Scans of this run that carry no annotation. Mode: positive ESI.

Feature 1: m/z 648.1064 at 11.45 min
**+++ [> 50 %]** 648.1080
**++ [15–50 %]** 337.1062
**+ [≤ 15 %]** 186.1228 203.0534 284.8105 338.0996 365.1107 447.2884 505.3351 525.3664

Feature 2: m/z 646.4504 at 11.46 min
**+++ [> 50 %]** 337.1065
**++ [15–50 %]** 207.0255 371.2432 380.2466 389.2564 447.2956 632.4379

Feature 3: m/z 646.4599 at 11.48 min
**+++ [> 50 %]** 337.1057
**++ [15–50 %]** 409.2802 423.1508 438.2923 447.2952 467.3110 632.0859 632.7572

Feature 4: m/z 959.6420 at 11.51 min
**+++ [> 50 %]** 959.6387
**+ [≤ 15 %]** 87.0454 190.9025 359.1945 365.1115 417.2449 475.2895 533.3424 591.3693 649.4093 650.4215 707.4586 765.5057 823.5433 824.5508 957.1576 957.6557

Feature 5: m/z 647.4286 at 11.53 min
**+++ [> 50 %]** 337.1074 647.4210
**+ [≤ 15 %]** 157.1024 184.9823 190.9007 203.0520 338.1066 423.2623 475.2784 510.3326 539.3738 632.4165

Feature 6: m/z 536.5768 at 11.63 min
**+++ [> 50 %]** 536.5790
**++ [15–50 %]** 203.0537
**+ [≤ 15 %]** 158.9613 179.0301 184.8914 184.9812 282.2794 284.2957 285.2998 336.8047 354.8105 365.1078 381.7960 426.8015 471.8050

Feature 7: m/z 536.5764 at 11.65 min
**+++ [> 50 %]** 536.5793
**+ [≤ 15 %]** 132.9895 158.9678 184.9794 203.0549 231.0867 282.2826 283.2838 284.2969 299.3037 318.7941 336.8048 340.3546 354.8129 381.8029 408.7833 426.7937 489.8018

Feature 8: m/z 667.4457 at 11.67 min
**+++ [> 50 %]** 667.4454
**+ [≤ 15 %]** 87.0480 158.9650 179.0339 311.2968 336.9794 359.1994 365.1204 394.2531 409.2660 447.2968 467.3088 475.2854 533.3321 651.4372

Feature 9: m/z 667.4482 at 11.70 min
**+++ [> 50 %]** 667.4456
**+ [≤ 15 %]** 184.8849 203.0512 283.2667 365.2214 389.2573 394.7444 417.2523 423.2631 475.2884 481.3105 481.8181 510.8266 533.3280 591.3708 632.0923 651.4304 651.7725 652.1216

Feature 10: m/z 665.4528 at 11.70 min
**+++ [> 50 %]** 136.0568 158.9644 380.2474 409.2676 423.2719 438.2898 452.2957 475.2831 481.3058 505.3286 525.3548 539.3508 591.3813 621.4135 663.4761 663.7585
**++ [15–50 %]** 135.0041 365.1068 447.2952 651.4373 652.1045 662.7630

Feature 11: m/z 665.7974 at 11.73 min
**+++ [> 50 %]** 132.9876 136.0627 158.9634 184.9815 283.2642 417.2463 447.2942 475.2858 481.3093 482.3169 564.3814 591.3717 651.4393 651.7722

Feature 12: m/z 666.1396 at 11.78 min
**+++ [> 50 %]** 117.0929 207.0266 423.2694 495.2705 533.3293
**++ [15–50 %]** 231.0840

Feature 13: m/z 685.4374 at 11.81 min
**+++ [> 50 %]** 685.4365
**+ [≤ 15 %]** 665.4639

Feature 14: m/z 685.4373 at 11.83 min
**+++ [> 50 %]** 685.4371

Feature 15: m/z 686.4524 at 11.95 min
**+++ [> 50 %]** 686.4512
**+ [≤ 15 %]** 157.1205 179.0296 184.9801 207.0233 417.2495 423.7719 481.3051 481.8033 510.8332 533.3350 649.4155 670.7789 671.1230 671.4556 671.7780

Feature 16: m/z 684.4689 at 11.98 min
**+++ [> 50 %]** 179.0286 207.0292 452.2798 452.7879 467.2473 475.3011 496.3397 540.8524 559.5206 563.3793 591.3787 670.7809 681.4791

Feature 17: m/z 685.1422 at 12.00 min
**+++ [> 50 %]** 554.3759 671.1261 683.4388
**++ [15–50 %]** 423.2657 467.8117 559.5214 591.3619

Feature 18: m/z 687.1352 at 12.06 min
**+++ [> 50 %]** 687.1360
**++ [15–50 %]** 685.4369
**+ [≤ 15 %]** 184.9810 207.0237 273.1858 365.1055 409.2796 467.3141 496.3434 506.3330 554.3674 621.4293

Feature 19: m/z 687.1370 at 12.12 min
**+++ [> 50 %]** 687.1396
**++ [15–50 %]** 685.4373
**+ [≤ 15 %]** 158.9624 184.9809 207.0256 231.0875 256.9101 389.2461

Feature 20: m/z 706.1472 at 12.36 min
**+++ [> 50 %]** 706.1417
**+ [≤ 15 %]** 179.0317 184.9854 203.0580 365.1368 409.2617 438.2863

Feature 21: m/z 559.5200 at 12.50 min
**+++ [> 50 %]** 559.5162
**+ [≤ 15 %]** 184.9792 207.0169 226.9509

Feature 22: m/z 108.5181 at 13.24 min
**+++ [> 50 %]** 57.9391 97.0099 99.9486 101.9481 106.0161
**++ [15–50 %]** 88.0063 90.9480 96.0097

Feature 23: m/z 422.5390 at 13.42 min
**+++ [> 50 %]** 149.0119
**++ [15–50 %]** 112.9900 131.0021 167.0213 331.9498
**+ [≤ 15 %]** 116.9867 118.9990 153.0055 330.9117 393.9740

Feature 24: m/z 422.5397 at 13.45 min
**+++ [> 50 %]** 131.0018 149.0121
**++ [15–50 %]** 58.9643 167.0243
**+ [≤ 15 %]** 82.9840 119.0002 393.9809 413.9828

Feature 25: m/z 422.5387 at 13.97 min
**+++ [> 50 %]** 131.0032 149.0125
**++ [15–50 %]** 112.9912 167.0219 393.9737
**+ [≤ 15 %]** 125.9898

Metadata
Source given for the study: food metagenome
Acquired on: maXis
Extract: ethanol extraction
Method: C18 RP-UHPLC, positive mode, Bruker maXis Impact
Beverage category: white wine
Material: Lorimar 2015 Vineyard Blend (42% Grenache Blanc, 33% Viognier,25% Roussanne)-13.7% ABV
Title: GFOP beverage
Tags: food, beverage
